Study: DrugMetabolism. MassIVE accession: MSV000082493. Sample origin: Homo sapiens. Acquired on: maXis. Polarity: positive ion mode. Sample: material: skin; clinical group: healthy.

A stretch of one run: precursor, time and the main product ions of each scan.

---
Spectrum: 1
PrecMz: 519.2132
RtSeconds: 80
Mz: [471.1000,464.7830,457.0646,454.0491,453.0501,415.9960,391.2763,385.0494,374.9221,362.9966,337.1078,329.8922,302.9960,259.0040,207.1143,207.0515,206.1022,205.0967,189.0763,188.0690,167.0563,115.0365,105.0311]
rel: [8.3,8.3,6.3,9.3,7.3,8.7,5.3,9.7,10.0,10.3,32.3,12.3,5.3,11.7,5.7,11.7,17.7,46.0,36.0,100.0,7.3,8.3,6.7]

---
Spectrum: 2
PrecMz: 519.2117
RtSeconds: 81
Mz: [489.2082,465.1868,457.7080,422.9552,418.0647,415.0110,407.0733,392.8798,372.0840,357.0079,356.9114,353.0373,351.9465,347.0803,338.1301,337.1545,337.1040,337.0303,327.1620,322.8932,289.0802,269.9347,264.9642,227.0406,208.9274,207.0675,206.1013,206.0777,205.0942,189.0669,188.0695,144.0779]
rel: [7.9,9.1,10.7,6.3,10.1,6.3,5.0,10.4,7.3,9.8,5.7,7.6,5.0,5.0,7.6,8.8,46.7,6.9,5.4,6.3,5.4,6.9,8.5,5.0,8.5,6.9,6.3,9.1,99.7,6.3,100.0,5.4]

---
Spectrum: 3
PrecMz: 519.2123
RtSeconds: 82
Mz: [480.9540,471.5699,459.0878,458.4188,454.0335,431.9872,426.0229,420.8692,387.9965,384.9747,384.1179,366.1427,353.2005,347.0156,337.1096,332.0454,331.9124,327.0471,320.9751,312.2578,311.2446,305.1657,303.0852,216.0627,214.0799,207.0938,206.1045,205.0963,189.0675,188.0700,176.0671,160.1124,146.0486,144.0943,132.0749,118.0597]
rel: [3.9,2.9,3.4,2.9,2.7,3.7,2.7,3.7,3.9,5.5,3.9,4.0,3.7,3.4,16.3,3.4,3.4,4.8,2.9,2.7,5.8,3.2,3.4,4.2,3.2,4.8,4.5,100.0,7.4,39.8,3.4,4.7,3.5,3.5,6.4,2.9]

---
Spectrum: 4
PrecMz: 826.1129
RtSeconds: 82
Mz: [737.0738,721.6107,650.3969,624.0269,623.0799,623.0288,622.0283,621.9658,619.6528,572.8409,565.7722,558.0097,555.4443,542.0274,538.8983,520.9307,491.3929,483.0552,452.5215,428.8492,413.9713,389.0190,338.1118,337.0999,331.0071,260.0638,240.9032,206.1031,205.0966,188.0693,172.1333,146.0588]
rel: [2.9,2.0,2.2,3.7,3.8,10.3,100.0,6.9,3.2,2.0,2.6,2.0,2.5,2.8,2.1,3.6,2.9,2.1,2.5,3.1,4.4,2.9,2.4,2.1,2.7,2.0,2.0,11.6,28.7,34.5,2.7,2.5]

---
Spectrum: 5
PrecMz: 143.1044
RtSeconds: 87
Mz: [143.1054,129.0333,126.0933,125.0920,125.0482,116.9672,113.9603,107.0812,106.9396,97.9645,97.0958,85.0601,85.0304,83.0823,83.0434]
rel: [100.0,5.4,3.1,83.3,3.3,3.5,11.0,17.7,4.0,8.5,5.0,16.5,3.3,9.2,6.0]

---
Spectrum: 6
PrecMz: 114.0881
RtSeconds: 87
Mz: [114.0879,100.9393,90.9431]
rel: [100.0,7.1,31.5]

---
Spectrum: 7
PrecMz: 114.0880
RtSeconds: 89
Mz: [114.0880,108.9526,100.9397]
rel: [100.0,5.0,4.0]

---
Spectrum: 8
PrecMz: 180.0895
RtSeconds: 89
Mz: [180.0889,171.0844,170.0730,165.0420,164.0798,161.0664,157.9725,155.0412,152.0580,144.0631,143.1058,135.0501,126.0990,107.0819,98.0566]
rel: [86.2,100.0,6.9,4.6,4.8,4.8,5.6,10.9,4.2,9.8,5.8,5.2,5.0,4.2,3.3]

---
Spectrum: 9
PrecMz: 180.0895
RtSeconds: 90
Mz: [180.0894,173.0614,172.0790,171.0848,170.0753,164.1142,163.2024,161.0556,159.0318,157.0376,155.8158,155.0411,152.0603,144.0609,143.1001,133.1011,125.0952,117.9579,116.9531,115.0064,107.0838,105.0289,97.0970,84.9540,83.0443]
rel: [86.2,3.0,3.2,100.0,2.6,2.6,3.5,5.2,4.8,5.6,4.4,3.1,2.6,4.9,5.6,3.2,5.8,3.6,5.4,2.5,4.0,3.0,3.0,3.2,3.2]

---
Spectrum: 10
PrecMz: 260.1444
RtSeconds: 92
Mz: [251.0176,244.1135,243.0343,242.0223,224.0512,219.9571,217.0738,215.0398,204.0068,202.0023,200.0555,198.1124,181.0838,180.0898,175.0073,171.0838,170.1550,143.9115,143.1050,132.1021,127.0982,127.0381,125.0911,107.0808,86.0937,85.0577]
rel: [10.0,20.0,39.5,20.0,14.3,9.0,35.7,12.9,12.4,10.9,8.1,18.6,8.6,100.0,19.5,52.4,9.5,12.4,95.2,16.7,9.5,11.4,18.6,7.6,7.6,9.5]

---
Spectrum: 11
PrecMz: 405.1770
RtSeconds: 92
Mz: [405.1819,393.1099,386.1430,367.1200,359.1758,341.1523,340.1187,337.1061,331.4088,323.0540,319.0394,304.9440,294.9985,289.0860,285.0876,281.0833,271.1076,266.0242,265.0920,264.0831,263.0815,258.0803,257.1019,246.0750,245.0705,235.1117,235.0847,233.0764,226.9686,217.0715,199.0608,183.1027,177.0090,163.0826,143.1009,90.0504]
rel: [17.7,8.2,5.9,9.0,29.9,5.6,5.6,9.3,6.5,8.2,5.6,6.8,9.6,7.0,5.6,10.4,5.9,6.5,7.3,13.0,100.0,7.0,7.0,21.4,91.6,7.3,11.5,6.8,5.9,60.0,14.1,6.5,7.3,6.8,5.6,7.6]

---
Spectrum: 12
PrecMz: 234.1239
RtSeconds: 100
Mz: [217.1842,215.0211,211.9379,193.9314,191.9631,191.0333,190.1355,170.9120,164.9812,121.0990,115.0741]
rel: [10.3,21.9,17.4,11.6,12.9,12.3,100.0,13.6,25.2,17.4,16.8]

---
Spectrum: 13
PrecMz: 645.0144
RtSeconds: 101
Mz: [623.0284,573.9557,551.7488,542.2297,541.1854,540.9217,536.9746,518.9003,501.1175,495.1224,485.0815,480.8214,456.4286,420.0465,412.9523,405.0159,388.8862,376.9195,362.2703,351.1174,337.1095,315.1247,275.0399]
rel: [56.4,61.6,51.3,51.3,71.8,41.0,66.7,51.3,46.2,48.7,41.0,59.0,100.0,89.8,56.4,41.0,71.8,66.7,41.0,51.3,89.8,87.2,71.8]

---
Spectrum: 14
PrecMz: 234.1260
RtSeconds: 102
Mz: [234.1228,229.0598,209.9534,205.9978,198.9108,190.1325,188.1135,187.0977,173.0753,169.1145,168.9256,147.9538,146.0941,96.0592,95.0575]
rel: [15.8,22.8,20.9,15.2,12.0,100.0,12.7,10.8,12.7,15.2,15.2,13.3,14.6,15.2,17.1]

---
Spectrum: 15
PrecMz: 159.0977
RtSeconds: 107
Mz: [157.0306,146.9620,141.0882,141.0665,140.0743,135.9426,131.9707,128.9477,124.9964,123.0788,117.9214,113.9546,113.0933,105.0305,102.0519,100.9390,97.0607,95.0852,86.0570,81.0690]
rel: [7.7,10.5,100.0,7.7,5.1,14.6,4.9,18.7,7.9,6.7,6.9,4.6,6.4,6.7,8.5,4.9,37.7,5.4,6.4,4.9]

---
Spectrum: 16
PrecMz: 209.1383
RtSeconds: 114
Mz: [206.9516,197.0399,186.9554,176.1464,175.1447,163.0087,158.1141,155.1075,149.0605,149.0338,138.9655,133.0936,105.0300,99.0763,95.0454,86.0894,84.0784]
rel: [6.2,9.0,5.9,6.9,13.8,6.5,14.8,7.6,100.0,10.3,10.7,16.6,44.8,6.5,5.9,28.6,7.2]

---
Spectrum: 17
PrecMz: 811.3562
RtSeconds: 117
Mz: [811.3577,693.9032,681.6125,665.2861,648.4221,645.1700,628.4410,623.1484,620.7938,582.7665,581.0619,574.9057,571.9388,564.0901,549.1279,541.4753,536.3196,536.2396,520.9764,514.8788,508.2483,494.1018,487.1079,455.0287,454.2387,452.0366,451.4968,439.1035,429.8870,426.1780,403.2218,311.1871,308.1358,239.1171,175.1150,174.0468]
rel: [100.0,6.4,5.8,6.6,4.2,4.4,6.6,4.0,5.4,6.6,4.4,6.6,5.8,5.8,5.4,4.6,6.6,16.1,6.0,4.6,5.2,4.0,4.0,4.6,5.0,6.4,5.6,4.6,6.6,5.8,4.6,4.6,8.0,5.6,7.8,5.2]

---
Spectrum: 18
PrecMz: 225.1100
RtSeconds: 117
Mz: [225.1101,209.1559,207.0938,195.0512,188.0493,184.9450,179.9644,178.0495,172.9357,169.0837,162.9933,161.9729,159.9643,157.0124,151.0349,148.0631,139.1031,137.0936,123.0778,123.0193,109.0845]
rel: [100.0,4.3,11.5,4.3,9.3,5.9,8.8,6.7,6.9,5.6,6.9,5.1,15.2,5.6,6.9,7.7,5.3,5.3,8.0,4.3,4.5]

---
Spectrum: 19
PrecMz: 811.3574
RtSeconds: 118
Mz: [811.3535,794.3307,775.1296,723.1594,694.2097,665.2876,639.9739,637.3309,623.5559,616.5842,558.8729,548.8094,537.2545,536.2665,536.2264,534.4600,517.5790,508.2524,500.4255,492.2255,490.2353,467.1150,437.4107,436.8578,413.1949,408.3144,399.1975,347.0754,285.1488,265.0697,253.0686,252.0867,239.1120,171.0771,161.0797,149.0569]
rel: [100.0,8.6,6.0,6.9,10.0,23.1,8.3,6.0,6.0,6.9,8.0,7.4,9.7,7.7,13.7,7.1,6.6,9.7,7.4,6.0,7.4,7.4,6.0,7.1,10.9,11.7,6.9,6.6,10.3,11.7,7.1,9.1,17.7,6.3,9.7,5.7]

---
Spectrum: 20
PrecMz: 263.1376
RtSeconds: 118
Mz: [261.1296,241.1238,234.9711,220.9879,205.0692,200.9821,188.0713,184.9874,182.0074,178.0197,177.0379,174.0771,173.0245,151.0362,128.9662]
rel: [100.0,18.6,13.3,8.5,13.8,18.6,11.7,12.2,10.1,11.2,12.8,10.6,11.2,14.9,15.4]

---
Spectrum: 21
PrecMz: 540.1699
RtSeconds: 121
Mz: [528.4917,516.2393,477.5473,471.1038,449.5488,435.1232,423.1438,395.9871,394.7079,394.0519,385.1709,356.1032,339.1088,338.1038,337.1944,337.1034,331.9772,325.1977,325.1522,317.0020,315.1003,310.0692,306.0055,304.0913,303.0884,283.0014,263.1278,259.0448,226.1109,225.1053,185.0447,154.0565,151.0362,147.0706,140.0595,132.0901]
rel: [7.3,6.0,5.8,5.8,6.3,13.4,9.2,6.8,7.6,6.0,5.8,6.0,6.3,20.5,7.9,100.0,9.4,6.6,7.1,6.3,6.6,6.6,6.8,13.9,80.0,5.8,9.4,6.3,8.1,18.4,6.8,6.8,11.0,5.5,5.8,7.3]

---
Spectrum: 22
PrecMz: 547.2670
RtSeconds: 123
Mz: [547.2669,539.2615,538.7499,526.2310,496.8502,489.0023,458.4754,448.0089,439.1096,436.0163,435.0267,415.1041,360.0027,349.0155,338.1096,337.1053,305.0147,281.9849,243.0642,239.1394,233.0791,229.1270,216.1316,213.0413,212.1057,169.0898,156.0750,133.0956]
rel: [11.5,2.8,2.4,2.4,2.6,2.0,2.6,2.4,2.4,2.4,2.9,2.1,2.1,2.2,17.9,100.0,2.4,2.1,2.4,2.2,6.4,4.3,2.4,2.6,2.6,2.4,6.0,2.2]

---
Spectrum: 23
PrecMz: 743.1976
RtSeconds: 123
Mz: [741.1450,697.1379,643.0041,630.0784,629.6440,599.1358,594.1721,591.1261,589.1303,553.1259,540.3399,516.0579,515.5069,475.5577,474.5634,469.0196,441.8647,433.1481,429.1766,404.0835,386.9187,385.1022,384.0978,383.0931,380.1568,371.0694,357.0952,327.0454,324.8812,321.0087,287.0638,271.0534,230.1214,191.0159,151.9497,127.0591]
rel: [6.3,5.7,6.7,7.7,14.3,6.7,7.0,12.0,5.7,14.0,5.7,6.7,7.7,7.3,8.0,6.3,7.7,6.3,6.0,10.7,6.3,7.7,12.0,100.0,7.0,8.0,10.0,6.0,6.7,6.7,8.3,6.3,6.7,6.0,12.0,8.7]

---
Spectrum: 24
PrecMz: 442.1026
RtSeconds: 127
Mz: [427.2950,413.3277,404.0700,365.0572,347.0376,346.6751,323.0442,311.0909,311.0321,301.0567,295.1273,291.0828,241.1341,241.0806,240.9984,235.1234,233.0812,232.1589,231.1459,225.1111,223.0912,173.0210,171.1103,169.0577,165.0507,147.0450,140.0378,139.0351,133.0643,130.0319,129.0508,124.0449,123.0421,111.0404,108.9727,107.0382]
rel: [18.4,17.6,21.6,35.2,79.2,21.6,21.6,19.2,22.4,21.6,19.2,88.0,16.0,20.0,16.8,16.8,61.6,20.0,16.0,16.8,27.2,16.8,35.2,28.0,31.2,16.0,43.2,100.0,33.6,17.6,23.2,20.0,25.6,20.0,20.8,17.6]

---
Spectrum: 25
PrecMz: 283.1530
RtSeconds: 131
Mz: [283.1488,281.1324,267.1399,265.1429,265.1036,259.0389,254.0601,249.1531,249.0643,242.0783,241.9868,238.1063,237.0503,236.0783,224.0953,221.0765,219.0185,197.0531,184.0411,178.1209,177.1104,172.9870,165.0883,163.1121,163.0650,156.0766,149.0554,142.1204,141.0502,139.1109,135.1153,133.0823,112.9510,89.0558,87.0367,85.0238]
rel: [100.0,3.2,3.1,7.8,3.5,4.7,3.6,2.9,4.4,3.8,4.0,3.2,3.5,2.8,3.5,3.2,2.9,3.5,4.2,4.7,12.7,3.8,3.9,4.0,3.1,2.8,4.7,2.9,2.9,3.5,4.0,22.4,4.7,21.0,4.0,2.8]

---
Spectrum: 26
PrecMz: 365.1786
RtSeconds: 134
Mz: [365.1810,363.2413,363.1695,363.1100,347.1697,333.1317,331.0904,327.1058,325.0816,324.1974,323.2575,313.1875,313.0597,308.1033,307.1297,288.1778,285.0799,275.0589,268.0783,259.0604,258.0585,255.1078,244.0673,231.9556,222.0965,210.0770,204.1371,201.0600,185.1308,185.0776,184.0466,183.0470,169.1110,153.0518,145.0395,137.0932]
rel: [100.0,5.0,8.2,5.0,49.0,10.0,6.0,9.2,5.5,11.7,10.2,8.0,5.7,5.7,6.0,7.0,8.0,8.7,8.0,5.2,7.0,5.0,9.2,10.2,9.7,5.0,9.2,7.5,5.7,9.0,5.5,5.0,7.7,5.7,6.0,8.0]

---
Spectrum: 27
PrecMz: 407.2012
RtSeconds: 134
Mz: [377.1282,371.0616,353.9471,349.1692,348.1760,347.1658,345.1740,327.0089,319.1071,317.1272,291.0939,283.0341,243.1736,237.1120,235.0591,233.0788,226.1181,213.0764,212.1132,205.1372,197.0937,186.0764,185.0825,184.0759,177.0583,170.0635,169.0391,166.0923,163.0509,162.0708,137.0547,126.0449,123.0170,115.0459,93.0317,93.0178]
rel: [5.1,5.1,9.0,8.4,13.3,100.0,6.4,5.4,6.4,5.6,5.9,5.9,5.1,6.6,8.2,14.1,6.1,22.3,6.4,5.1,5.4,5.4,8.7,6.1,7.4,5.4,6.6,8.2,8.2,14.1,6.4,5.9,5.6,6.1,6.9,6.4]

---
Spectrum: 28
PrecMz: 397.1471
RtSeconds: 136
Mz: [397.1474,395.1874,395.1318,383.2011,357.2287,357.0009,339.1423,337.1001,323.0382,320.1316,319.0703,318.0580,309.0365,303.1092,297.1483,286.0889,281.0830,273.9897,269.9788,268.0695,267.1831,254.0255,241.1434,239.1206,239.0938,237.0466,234.0887,189.0575,185.0801,185.0523,184.0760,171.0363,156.0731,153.0518,143.1035,97.0333]
rel: [100.0,7.9,6.1,4.2,5.2,4.2,4.0,12.5,4.6,4.8,4.0,6.5,5.0,4.2,4.6,4.2,6.3,3.5,4.0,6.9,5.2,4.2,7.7,5.4,4.8,6.5,9.6,4.6,9.4,5.0,5.2,5.4,5.0,3.8,5.2,4.0]

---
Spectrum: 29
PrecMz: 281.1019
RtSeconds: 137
Mz: [281.1041,277.0760,268.0702,264.0934,263.0910,259.0690,251.0929,250.0538,248.0643,243.0156,241.0585,237.0276,234.0476,232.0592,223.0930,223.0536,222.0819,221.0814,219.0104,211.0596,208.0475,206.0529,203.0249,202.0498,196.0487,186.0794,185.0779,185.0114,175.0518,169.0510,168.0386,161.0735,158.9937,154.0587,153.0542,124.9875]
rel: [19.8,16.9,100.0,6.0,33.0,54.4,9.2,6.9,6.0,9.2,6.0,8.0,6.6,32.4,6.6,44.8,9.6,8.6,5.9,11.0,8.0,7.7,10.2,17.2,5.5,8.9,39.2,10.8,6.5,12.9,8.3,5.6,12.3,9.3,9.5,5.3]

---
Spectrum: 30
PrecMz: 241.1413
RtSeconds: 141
Mz: [241.1405,238.0266,233.1371,225.1060,224.1012,223.1499,223.1275,222.1189,222.0736,212.0893,207.1400,197.1043,195.1184,187.0543,185.1191,183.1393,179.0653,169.1164,158.9034,158.0994,155.1048,155.0733,151.0335,150.0874,127.0524,126.0528,125.0584,122.0955,118.0493,102.0502,99.0435]
rel: [100.0,5.0,4.3,3.8,3.1,2.8,3.3,2.6,8.1,5.6,7.6,2.6,3.8,3.5,3.5,2.8,3.1,3.1,3.6,2.6,4.1,3.6,3.0,3.3,9.1,17.7,2.6,4.3,2.6,5.3,4.1]

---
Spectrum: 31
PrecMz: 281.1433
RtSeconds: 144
Mz: [279.1349,279.1095,277.0413,276.9934,265.1683,265.1400,263.1003,261.0329,259.0256,248.9844,247.1334,243.0107,242.0119,241.0126,240.0808,238.0909,233.0712,230.9892,225.0682,223.0972,222.9859,221.1115,219.0092,218.0918,209.0712,197.0671,194.9987,189.0038,169.0704,167.0726,144.9865,140.0765,135.0726,128.0264,105.0276,76.0360]
rel: [48.0,28.0,30.6,29.3,32.0,41.3,42.7,29.3,32.0,42.7,32.0,45.3,53.3,60.0,30.6,26.7,30.6,25.3,33.3,41.3,29.3,100.0,33.3,24.0,25.3,32.0,40.0,25.3,26.7,24.0,26.7,25.3,25.3,30.6,29.3,32.0]

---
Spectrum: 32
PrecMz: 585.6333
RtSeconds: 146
Mz: [585.6395,583.2269,580.8202,550.9502,544.6193,542.9882,509.1424,501.7670,496.9522,487.5230,472.0996,469.2475,433.0111,347.1421,339.1407,338.1112,337.1079,337.0756,325.1440,313.1638,312.9532,306.1163,284.1516,283.1523,281.1343,273.0248,272.1145,271.0314,267.1536,265.0177,249.0946,221.0810,165.0522,156.0075,153.0603,151.0318]
rel: [63.3,5.6,10.2,7.4,7.9,5.3,5.8,5.9,8.2,5.3,5.1,5.3,5.9,5.3,7.3,12.4,16.5,5.8,5.8,6.1,5.6,5.3,5.6,14.5,5.4,17.5,5.9,100.0,17.0,5.9,5.3,9.6,6.3,27.7,7.1,5.1]

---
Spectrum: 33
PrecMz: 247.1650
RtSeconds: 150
Mz: [247.1644,233.0726,231.1204,231.0927,228.1188,215.0529,211.1322,207.0771,204.0594,193.0743,186.0502,185.1303,180.1092,175.1143,175.0959,172.1282,167.1067,160.1343,158.0592,155.1046,154.1219,147.0455,132.0773,131.1000,130.1226,121.0981,115.0463,113.1017,109.0223,105.0303,101.0476,100.1017,87.0381,86.0924,85.0328,81.0648]
rel: [100.0,3.9,22.3,3.4,5.2,3.0,7.0,4.5,3.0,3.4,5.2,3.4,3.0,4.0,3.9,5.8,9.9,3.4,6.0,8.1,7.5,4.3,5.1,3.6,3.4,3.7,12.1,5.8,3.9,3.1,3.4,4.2,5.2,8.1,6.3,4.8]

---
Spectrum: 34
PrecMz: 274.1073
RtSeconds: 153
Mz: [274.1106,256.1758,254.9408,246.0723,241.1376,238.1475,238.1048,237.0945,219.1347,218.9458,218.0993,217.0377,213.0409,213.0166,211.0118,205.1156,197.0116,195.0983,189.1324,153.0847,153.0673,149.0546,146.0849,140.1059,139.0682,135.1169,131.0438,126.0429,125.0509,109.0612,107.0470,106.0690]
rel: [100.0,9.0,8.7,5.0,12.0,6.4,6.7,8.7,14.3,5.0,6.7,9.9,6.4,8.2,7.6,9.6,4.7,9.0,5.2,6.4,5.5,7.6,5.2,7.0,10.2,8.2,16.6,8.2,5.5,6.4,13.7,5.2]

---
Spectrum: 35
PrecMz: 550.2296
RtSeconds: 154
Mz: [550.2270,547.1902,532.2136,493.9831,402.1633,401.1516,386.1078,377.1530,365.1438,338.1083,337.1045,325.1267,323.1136,321.1240,309.1669,307.1440,305.1356,305.1055,286.0938,277.1159,268.0818,267.1576,265.1115,258.0962,251.1283,250.0675,249.1150,247.1288,239.1293,235.1447,235.1003,233.0742,199.0664,193.0805,124.0346,106.0199]
rel: [42.3,7.9,15.7,7.5,7.7,7.5,9.9,7.7,15.9,33.9,100.0,7.5,7.5,9.7,18.2,12.9,8.2,7.9,28.3,7.7,56.2,17.6,7.7,8.4,7.1,21.9,16.7,22.7,10.7,9.0,7.3,28.3,7.1,7.3,17.8,7.1]

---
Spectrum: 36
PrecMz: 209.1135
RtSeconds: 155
Mz: [209.1154,205.0021,197.0868,193.1172,191.1380,191.0233,181.0839,181.0468,177.0540,177.0149,173.1285,165.0950,158.0559,153.0866,151.1098,150.0938,150.0603,149.0578,147.1174,145.0944,135.0798,134.1032,123.0762,121.0912,119.0835,113.0492,107.0814,106.0370,105.0247,94.0645]
rel: [100.0,5.6,11.5,6.5,10.7,5.6,6.5,11.8,10.9,4.7,5.3,7.1,8.9,11.5,12.7,7.1,5.0,54.7,5.6,6.8,14.8,7.1,5.9,5.3,13.6,13.6,7.7,6.2,6.8,6.2]

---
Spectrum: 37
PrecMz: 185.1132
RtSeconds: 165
Mz: [185.1145,180.0050,178.0762,167.1033,167.0684,166.0909,163.1205,162.0696,161.9738,154.9607,154.0452,149.0977,144.9583,142.9684,139.1133,126.0630,125.9611,124.1211,120.0758,117.9752,113.9715,100.9321,89.0519,84.9524]
rel: [100.0,5.6,5.7,3.4,3.1,4.1,10.3,3.8,3.9,3.1,3.8,4.1,3.6,3.8,11.3,5.1,3.0,2.8,4.1,3.9,4.3,4.3,5.1,5.6]

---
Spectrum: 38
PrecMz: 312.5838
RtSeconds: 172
Mz: [301.0733,299.0175,297.1469,296.1842,295.1902,293.1928,284.0130,279.1359,277.1436,277.0139,264.9720,251.1018,245.0570,233.1934,233.0975,225.0841,223.0771,221.1171,220.0828,202.0752,199.0714,197.1269,195.1048,189.1227,183.1131,181.0466,169.0849,167.0848,155.1155,151.0482,150.0955,149.0576,145.0870,133.0965,125.0942,109.0593]
rel: [8.6,3.6,13.8,4.7,3.9,3.6,3.9,15.0,5.9,4.0,5.4,5.2,5.8,4.2,6.5,6.8,7.7,3.6,4.3,3.5,5.3,4.3,5.0,3.8,4.0,20.3,3.5,3.9,4.3,3.6,3.5,100.0,4.3,5.3,3.6,4.4]

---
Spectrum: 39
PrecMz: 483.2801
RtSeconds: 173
Mz: [481.2538,481.2078,481.1310,472.2941,462.2583,447.1999,379.2428,368.2108,365.0394,349.2036,309.1895,270.1077,261.1044,254.1323,251.0914,248.1393,245.0472,243.1510,232.1290,222.2584,221.1382,210.1130,188.1038,177.1113,175.0894,166.0869,149.0822,144.0731,142.0880,139.0327,137.0544,134.0763,133.0824,117.0881,113.0547,89.0557]
rel: [36.2,19.5,9.3,13.4,10.5,9.3,12.5,12.0,10.8,9.3,9.9,15.5,10.8,26.8,9.3,10.2,10.5,15.2,24.5,10.5,13.4,47.5,41.1,53.1,11.7,63.3,9.6,37.3,8.7,10.8,10.2,14.0,80.2,9.6,9.0,100.0]

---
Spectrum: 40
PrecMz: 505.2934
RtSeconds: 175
Mz: [505.2905,502.2475,459.1412,341.1407,340.1347,314.0716,313.0655,301.0841,297.0513,296.1661,295.1933,295.1621,295.0483,293.1674,293.1021,293.0393,285.0605,283.1732,268.0623,267.0882,267.0461,265.1623,249.1056,233.0781,232.1264,221.1380,210.1159,199.1236,197.0123,188.1019,177.1100,166.0877,144.0749,133.0843,124.0772,89.0555]
rel: [16.4,12.1,14.6,11.8,13.9,12.4,34.3,14.8,11.8,12.7,16.1,17.6,100.0,11.8,17.6,13.0,26.4,20.9,21.2,13.9,16.1,13.0,13.9,42.1,15.5,13.3,33.3,21.5,20.9,18.8,41.8,41.8,22.4,23.0,15.5,52.1]
